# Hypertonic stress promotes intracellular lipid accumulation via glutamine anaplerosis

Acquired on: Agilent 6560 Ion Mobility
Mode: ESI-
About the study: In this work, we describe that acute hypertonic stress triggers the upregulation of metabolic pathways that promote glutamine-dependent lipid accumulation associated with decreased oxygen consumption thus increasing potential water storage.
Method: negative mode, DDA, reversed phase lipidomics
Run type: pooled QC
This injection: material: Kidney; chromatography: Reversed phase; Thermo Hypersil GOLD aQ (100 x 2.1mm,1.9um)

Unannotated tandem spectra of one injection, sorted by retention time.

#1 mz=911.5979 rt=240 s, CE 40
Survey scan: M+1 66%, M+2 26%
253.2173	100%
214.0445	8%
112.9856	7%
254.2186	7%
327.0274	6%
450.2621	5%
287.0072	4%

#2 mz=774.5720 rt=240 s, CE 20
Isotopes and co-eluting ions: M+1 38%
295.2269	100%
313.1620	44%
312.1732	26%
313.2399	25%
312.0991	14%
337.9905	13%
411.0117	12%
336.0239	11%
258.9858	9%
314.1580	8%
456.9069	8%
314.0974	7%
255.1619	7%
489.0001	7%

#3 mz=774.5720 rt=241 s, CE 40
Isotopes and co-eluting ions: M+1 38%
295.2253	100%
251.2401	47%
313.2367	39%
313.1625	33%
313.1284	28%
181.0306	27%
313.2698	26%
193.1599	25%
297.2382	23%
281.2345	21%
259.0032	19%
406.9826	16%
397.9880	16%
314.2376	15%

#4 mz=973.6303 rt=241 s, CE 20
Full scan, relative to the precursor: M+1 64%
452.2791	100%
512.2998	85%
227.1990	11%
513.3057	11%
602.9907	9%
325.1872	8%
453.2758	8%
273.0130	7%
707.9836	7%
450.2618	6%
710.0472	6%
443.7656	5%
311.2182	5%
954.0469	5%

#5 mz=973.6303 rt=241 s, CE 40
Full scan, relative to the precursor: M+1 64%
452.2781	100%
227.2002	60%
704.2472	13%
358.9976	10%
166.9931	9%
832.3309	9%
271.2452	8%
224.0629	7%
352.4076	7%
511.2916	6%
305.1135	6%
551.0485	5%
154.0211	5%
392.0087	5%

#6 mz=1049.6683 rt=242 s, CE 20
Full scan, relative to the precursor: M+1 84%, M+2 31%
528.3108	100%
588.3264	85%
303.2340	14%
637.1233	12%
588.3777	11%
329.0193	9%
401.0139	9%
408.9833	9%
325.0089	8%
339.2024	8%
529.3109	7%
398.9915	7%
1032.0043	7%
1029.0939	6%

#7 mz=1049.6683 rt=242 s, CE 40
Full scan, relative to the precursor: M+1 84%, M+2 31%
303.2319	100%
528.3129	70%
308.9779	8%
610.9218	7%
686.9582	7%
355.0104	6%
529.3134	6%
527.9958	6%
791.9930	6%
158.9865	5%
192.8270	5%
527.0161	5%
755.0127	5%
900.0109	5%

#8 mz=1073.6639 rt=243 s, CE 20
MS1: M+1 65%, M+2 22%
552.3074	100%
612.3289	97%
613.3264	12%
552.2538	8%
845.0397	7%
945.6044	7%
597.0034	6%
553.3083	6%
309.0161	5%
283.8030	5%
506.3256	5%
610.9990	4%
226.2432	4%
553.4578	4%

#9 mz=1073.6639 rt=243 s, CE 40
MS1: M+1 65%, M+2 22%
552.3115	100%
327.2296	64%
283.2393	33%
169.0069	15%
649.0135	10%
673.0339	8%
1033.0668	8%
242.0717	8%
465.0130	7%
159.0276	7%
111.0096	7%
298.9888	7%
690.9753	7%
224.0692	6%

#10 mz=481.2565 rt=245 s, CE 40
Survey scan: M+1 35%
253.2127	100%
409.3135	61%
207.9977	46%
303.9761	45%
103.0766	43%
401.9336	43%
308.9910	39%
324.1622	35%
399.3240	27%
247.0018	26%
352.2473	24%
408.4071	24%
154.0157	12%
245.0334	12%

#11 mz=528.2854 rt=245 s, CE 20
303.2296	100%
204.9894	78%
447.8109	61%
259.2427	58%
448.3562	51%
112.9855	47%
314.9897	47%
345.0009	39%
467.9863	30%
365.0363	19%
304.6841	18%
304.2356	17%
338.9940	17%
265.0214	16%

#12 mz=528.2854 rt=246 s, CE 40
424.9636	100%
230.9904	94%
154.9924	93%
317.0005	93%
296.9823	85%
340.9889	63%
285.0062	51%
400.9808	49%
310.2764	41%
136.0083	41%
202.9884	32%
360.9958	30%
280.0145	29%
220.2030	28%

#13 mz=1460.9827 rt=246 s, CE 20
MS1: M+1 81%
538.3168	100%
478.2947	18%

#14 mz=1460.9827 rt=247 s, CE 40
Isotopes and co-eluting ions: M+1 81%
478.2935	100%
538.3143	50%
360.9960	7%
479.2987	6%
896.8133	6%
649.0098	5%
1262.9607	4%

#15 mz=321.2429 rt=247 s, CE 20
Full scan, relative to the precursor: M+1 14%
177.0521	100%
216.9933	80%
240.9894	62%
303.2301	35%
253.7190	33%
143.0184	17%
182.9804	15%
255.1276	13%
261.1659	13%
212.1391	12%
306.3545	10%
318.8445	10%
252.9443	10%
248.9239	10%

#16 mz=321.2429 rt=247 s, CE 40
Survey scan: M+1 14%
119.0499	100%
223.1660	39%
102.0073	14%
276.0594	13%
187.8708	12%
240.0093	12%
289.2332	8%
312.3780	8%
295.7141	7%
312.9129	7%
260.7279	6%
161.8359	6%
219.8440	6%
251.8396	5%

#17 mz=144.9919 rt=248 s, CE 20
101.0736	100%
113.7312	93%
130.7852	83%
109.6601	60%
122.5263	48%
100.2626	46%
104.4730	46%
113.2127	42%
109.2673	42%
135.6485	42%
137.7664	42%
105.1065	38%
119.5317	37%
123.1739	37%

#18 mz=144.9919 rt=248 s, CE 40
110.2726	100%
125.8000	100%
109.2527	85%
113.2682	78%
107.8292	72%
117.3548	71%
128.3120	71%
105.2634	64%
100.4367	64%
122.8808	50%
126.5890	50%
101.9260	50%
111.4807	43%
104.5476	43%

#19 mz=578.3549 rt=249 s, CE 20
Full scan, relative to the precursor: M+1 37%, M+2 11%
365.9767	100%
212.1453	96%
303.2291	71%
437.0316	69%
285.0033	69%
117.0289	66%
157.0495	64%
293.2463	59%
517.9592	57%
425.0211	53%
327.2124	51%
253.2154	50%
353.1972	50%
519.3329	49%

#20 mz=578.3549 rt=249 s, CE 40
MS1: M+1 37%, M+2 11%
117.0178	100%
306.9716	93%
135.0811	79%
229.9978	70%
331.0669	65%
354.9760	61%
364.9828	58%
333.0303	51%
152.9949	47%
286.0089	43%
293.2458	43%
127.0711	32%
315.9856	31%
374.9880	24%

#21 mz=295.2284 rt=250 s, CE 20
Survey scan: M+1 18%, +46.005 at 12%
295.2306	100%
164.9939	92%
125.0569	88%
151.1128	46%
128.0758	8%
217.9357	7%
178.1035	6%
206.8255	5%
109.1110	5%
140.9265	4%
165.1745	4%
229.1051	4%

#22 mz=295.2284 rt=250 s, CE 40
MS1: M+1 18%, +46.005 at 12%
178.9912	100%
284.8317	31%
140.9949	27%
219.2722	16%
164.0460	13%
282.1347	7%
267.0363	5%
291.8531	4%

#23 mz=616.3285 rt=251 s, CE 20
303.2342	100%
616.3300	31%
196.0395	28%
259.2428	23%
312.9869	21%
435.1032	18%
452.9922	18%
330.2443	16%
611.1628	15%
466.9870	14%
412.9796	13%
542.2870	13%
432.9901	13%
510.3060	10%

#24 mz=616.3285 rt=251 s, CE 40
293.1756	100%
123.0806	92%
278.2476	78%
303.2271	74%
392.9960	72%
412.9802	72%
601.1127	67%
268.0113	66%
465.2658	63%
187.0914	62%
370.9914	58%
456.9771	57%
414.0051	51%
363.0078	50%

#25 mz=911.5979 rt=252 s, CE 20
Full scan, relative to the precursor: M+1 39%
450.2608	100%
253.2173	24%
668.5339	9%
451.2602	7%
325.1851	6%
663.0425	5%
483.0304	5%
201.0748	5%

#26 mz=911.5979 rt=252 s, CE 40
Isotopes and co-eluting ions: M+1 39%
253.2171	100%
450.2635	17%
208.9816	6%
614.9766	5%

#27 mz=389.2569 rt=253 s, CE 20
135.0321	100%
151.0414	11%
253.2196	6%

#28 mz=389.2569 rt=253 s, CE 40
135.0312	100%
108.0215	39%
157.9817	37%
132.9899	27%
118.1084	25%
312.2021	19%
245.0052	18%
192.9918	11%
314.1786	5%
124.0859	5%
261.1154	5%
328.6540	4%
224.7842	4%
197.8891	4%

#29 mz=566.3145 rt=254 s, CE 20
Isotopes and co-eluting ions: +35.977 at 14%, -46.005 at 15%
253.2170	100%
281.2416	34%
101.0075	29%
363.0029	28%
380.9975	27%
506.2867	25%
295.0094	21%
506.3159	19%
210.0031	17%
381.8457	17%
482.0693	16%
179.1048	16%
486.9775	15%
310.9906	15%

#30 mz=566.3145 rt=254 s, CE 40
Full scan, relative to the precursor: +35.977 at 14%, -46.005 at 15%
253.2185	100%
435.6697	25%
152.9956	22%
294.9859	19%
342.0309	15%
301.9959	14%
361.9799	14%
361.0001	13%
114.0791	13%
267.9822	10%
292.0190	10%
279.2287	9%
260.0049	8%
490.1994	7%

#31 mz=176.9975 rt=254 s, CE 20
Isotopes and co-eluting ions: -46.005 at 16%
150.1339	100%
160.0892	24%
143.9680	21%
175.0773	18%
112.0541	18%
124.1211	18%
167.9880	17%
159.9748	14%
146.0697	14%
136.9636	13%
174.9762	13%
103.0140	13%
172.0179	13%
132.8773	12%

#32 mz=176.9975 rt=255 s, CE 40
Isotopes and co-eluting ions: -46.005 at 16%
119.0306	100%
103.8838	67%
129.0456	61%
137.8521	60%
133.8767	60%
169.9426	52%
128.0679	49%
153.0121	48%
148.9707	48%
113.1017	43%
117.9104	42%
111.0993	41%
172.8262	37%
114.1566	30%

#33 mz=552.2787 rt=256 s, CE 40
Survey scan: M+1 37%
267.2312	100%
251.9906	99%
327.9845	82%
419.6973	73%
278.9903	71%
326.9778	62%
389.0000	44%
293.0021	41%
341.9993	33%
268.2731	23%
309.0073	20%
239.1107	14%
383.1365	14%
345.4063	12%

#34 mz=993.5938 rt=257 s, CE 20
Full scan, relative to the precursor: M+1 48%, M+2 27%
500.2768	100%
501.2836	9%
450.2585	9%
197.0823	6%
912.9875	6%
973.1025	5%
635.0696	5%
635.3914	5%
226.0133	5%
303.2411	5%
439.4338	5%
698.9946	4%
284.9934	4%
933.0587	4%

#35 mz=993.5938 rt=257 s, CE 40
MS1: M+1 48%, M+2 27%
303.2327	100%
501.2800	29%
500.2737	23%
254.2187	20%
317.9856	17%
737.9689	15%
196.0372	14%
500.2264	14%
249.1509	12%
499.9818	12%
647.0174	11%
522.9875	10%
216.9882	10%
260.3137	9%

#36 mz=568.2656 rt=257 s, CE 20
303.2306	100%
500.2781	85%
404.9907	50%
454.2429	34%
396.9825	31%
409.4346	31%
323.2182	28%
438.4095	26%
259.2366	25%
508.3447	24%
152.9951	24%
307.0187	21%
254.2242	20%
329.2452	20%

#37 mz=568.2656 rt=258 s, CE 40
279.1882	100%
155.9993	88%
201.1586	80%
303.2239	70%
239.9961	41%
400.9880	40%
152.9918	35%
338.0103	35%
504.0340	33%
196.9518	33%
444.9641	25%
364.9897	22%
497.7078	21%
444.8133	17%

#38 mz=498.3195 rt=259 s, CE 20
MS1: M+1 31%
438.2997	100%
355.0171	13%
267.7354	13%
315.0201	8%
349.2109	7%
316.9781	7%
314.9960	7%
269.0004	6%
263.0066	5%
284.9978	5%
239.8675	5%

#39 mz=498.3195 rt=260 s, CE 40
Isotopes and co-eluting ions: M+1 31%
168.0427	100%
209.0060	82%
269.0029	67%
154.9830	64%
143.0694	63%
285.9872	53%
164.0318	50%
350.2216	48%
214.0480	41%
349.2236	38%
328.9780	37%
270.8961	31%
154.9995	26%
390.9699	26%

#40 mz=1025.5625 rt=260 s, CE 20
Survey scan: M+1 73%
524.2789	100%
500.2760	48%
504.3104	32%
303.2332	20%
564.3262	16%
339.2010	11%
802.0471	11%
718.5513	11%
821.0136	10%
864.0081	9%
859.0374	9%
648.9886	8%
626.0849	8%
214.0468	8%

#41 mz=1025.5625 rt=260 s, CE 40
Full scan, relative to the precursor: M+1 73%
504.3077	100%
327.2300	62%
303.2367	40%
279.2291	28%
213.0125	27%
168.0425	25%
500.2771	23%
711.9707	21%
353.3047	20%
259.2409	18%
387.9822	17%
354.0231	16%
524.2856	16%
426.0470	14%

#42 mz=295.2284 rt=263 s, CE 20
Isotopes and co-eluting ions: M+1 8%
254.9863	100%
188.9983	55%
185.1557	15%
189.0208	12%
252.9830	10%
118.9122	10%
103.8839	9%
124.8387	8%
215.1322	8%
235.2395	7%
263.7512	7%
155.1526	7%
169.1526	7%
120.0607	6%

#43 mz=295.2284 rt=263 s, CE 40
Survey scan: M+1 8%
111.9998	100%
171.9587	84%
121.1315	38%
221.1293	27%
214.0219	20%
283.7605	14%
124.9319	12%
168.1412	10%
197.0634	9%
265.2609	8%
234.8397	8%
177.9272	7%
118.0346	7%
221.7711	7%

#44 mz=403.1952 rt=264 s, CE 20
403.1970	100%
334.9763	59%
316.9795	51%
289.0511	48%
283.0357	47%
99.9985	47%
115.0747	42%
255.0195	41%
244.9815	34%
107.0123	29%
220.1430	29%
231.0037	24%
181.1794	22%
245.1924	21%

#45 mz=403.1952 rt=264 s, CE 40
176.9939	100%
403.1985	94%
289.0507	93%
116.9940	68%
182.9848	27%
249.9507	11%
369.4401	9%
198.8684	9%
224.8467	9%
312.7466	8%
254.0015	8%
209.0062	8%
248.0580	8%
251.9996	7%

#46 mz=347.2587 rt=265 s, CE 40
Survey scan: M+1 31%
116.9950	100%
256.0911	87%
282.7716	33%
235.9237	14%
307.1400	10%
202.9933	9%
262.7979	9%
277.1059	8%
318.1868	8%
203.2014	8%
252.9830	8%
329.1311	8%
337.0255	7%
213.8123	7%

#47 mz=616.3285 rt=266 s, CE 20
556.3282	100%
303.2318	44%
302.0141	38%
597.0048	35%
577.4496	30%
166.0016	30%
145.0479	27%
112.9846	27%
225.0003	26%
428.9959	26%
259.2428	24%
452.9906	24%
331.2554	23%
570.2371	22%

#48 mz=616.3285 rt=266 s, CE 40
411.9779	100%
303.2320	80%
240.9866	79%
112.9844	78%
226.9902	77%
330.2475	75%
223.0270	74%
432.9777	72%
397.0166	69%
154.9937	60%
295.0172	52%
537.0217	51%
563.9642	50%
334.9981	43%

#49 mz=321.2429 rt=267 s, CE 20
150.0136	100%
277.2496	82%
141.0919	54%
248.8329	46%
167.1037	33%
313.9411	23%
300.9987	17%
178.1963	17%
110.9453	16%
208.7900	14%
150.0455	13%
138.0787	12%
246.7276	11%
208.8956	10%

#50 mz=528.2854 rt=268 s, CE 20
303.2339	100%
196.0396	55%
331.2497	36%
304.2374	28%
329.2433	25%
259.2401	25%
186.9811	24%
241.2181	23%
275.1895	19%
243.2297	17%
474.0520	17%
253.0661	15%
321.0070	14%
142.0105	9%

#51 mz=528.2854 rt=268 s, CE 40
299.0076	100%
260.9822	93%
253.0136	83%
300.9888	70%
279.0008	61%
268.2698	57%
302.9870	43%
241.0277	36%
330.9772	35%
268.9828	20%
298.2479	18%
269.3079	17%
242.2185	16%
166.1548	12%

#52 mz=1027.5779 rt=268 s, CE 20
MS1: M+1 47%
526.2945	100%
500.2772	87%
508.2157	28%
299.0005	28%
232.9999	26%
196.0341	25%
324.9961	22%
513.0336	20%
670.0378	19%
683.4894	18%
254.2221	18%
351.0130	17%
329.2498	17%
580.9984	16%

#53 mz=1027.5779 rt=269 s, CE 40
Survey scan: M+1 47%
329.2472	100%
303.2307	69%
500.2846	46%
373.0040	33%
285.2674	33%
591.0021	23%
782.0071	22%
437.9753	20%
526.2986	19%
721.5647	18%
385.2617	17%
675.0292	17%
931.9675	17%
199.0591	16%

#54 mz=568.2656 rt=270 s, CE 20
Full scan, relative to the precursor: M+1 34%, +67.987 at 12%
303.2331	100%
168.9911	61%
382.0088	61%
299.1425	47%
429.2462	46%
463.9792	44%
340.9972	40%
403.0016	36%
467.0947	35%
387.0298	32%
112.9865	31%
180.0634	29%
382.0299	29%
205.1970	28%

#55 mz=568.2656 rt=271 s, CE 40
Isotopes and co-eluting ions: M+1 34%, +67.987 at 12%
167.0079	100%
303.2297	98%
404.9856	96%
399.9844	96%
212.9910	89%
294.9812	89%
298.0149	86%
237.9835	76%
220.9476	73%
401.4657	67%
396.0026	59%
287.9963	59%
309.9552	50%
354.9840	44%

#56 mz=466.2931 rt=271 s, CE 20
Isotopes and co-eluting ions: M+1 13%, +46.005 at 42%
447.0610	100%
348.9642	74%
332.9974	66%
318.9816	57%
152.9943	55%
466.2924	49%
367.0338	48%
112.9851	47%
311.1462	46%
381.9872	43%
196.9971	43%
256.9978	39%
394.2966	36%
363.0077	35%

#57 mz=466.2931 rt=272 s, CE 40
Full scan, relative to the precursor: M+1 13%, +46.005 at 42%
160.9841	100%
281.9772	99%
211.9965	97%
242.0105	84%
319.2738	63%
363.8457	55%
366.9926	48%
464.4119	22%
387.1290	18%
448.9671	15%
384.6833	13%
426.4481	13%
345.8975	11%
444.6593	11%

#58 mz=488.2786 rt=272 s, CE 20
291.2317	100%
405.0486	14%
488.2831	13%
245.0065	12%
160.0752	12%
469.0545	11%
334.0127	10%
253.9176	9%
470.3271	8%
288.9889	6%
155.0054	6%
112.9840	5%
485.4129	5%

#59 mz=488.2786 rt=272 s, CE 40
324.9898	100%
205.0496	81%
215.1820	75%
395.4446	43%
299.9383	33%
320.9781	33%
308.1584	19%
383.6815	18%
482.7433	18%
188.1664	17%
412.6685	16%
232.2734	15%
287.8714	15%
152.0545	14%

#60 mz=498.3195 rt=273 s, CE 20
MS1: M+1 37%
438.3015	100%
175.0159	29%
137.0009	24%
198.9832	23%
434.3318	21%
352.9958	20%
304.0055	19%
480.4094	18%
264.1304	15%
187.1050	15%
262.9922	14%
214.9944	12%
379.0040	12%
379.0786	12%
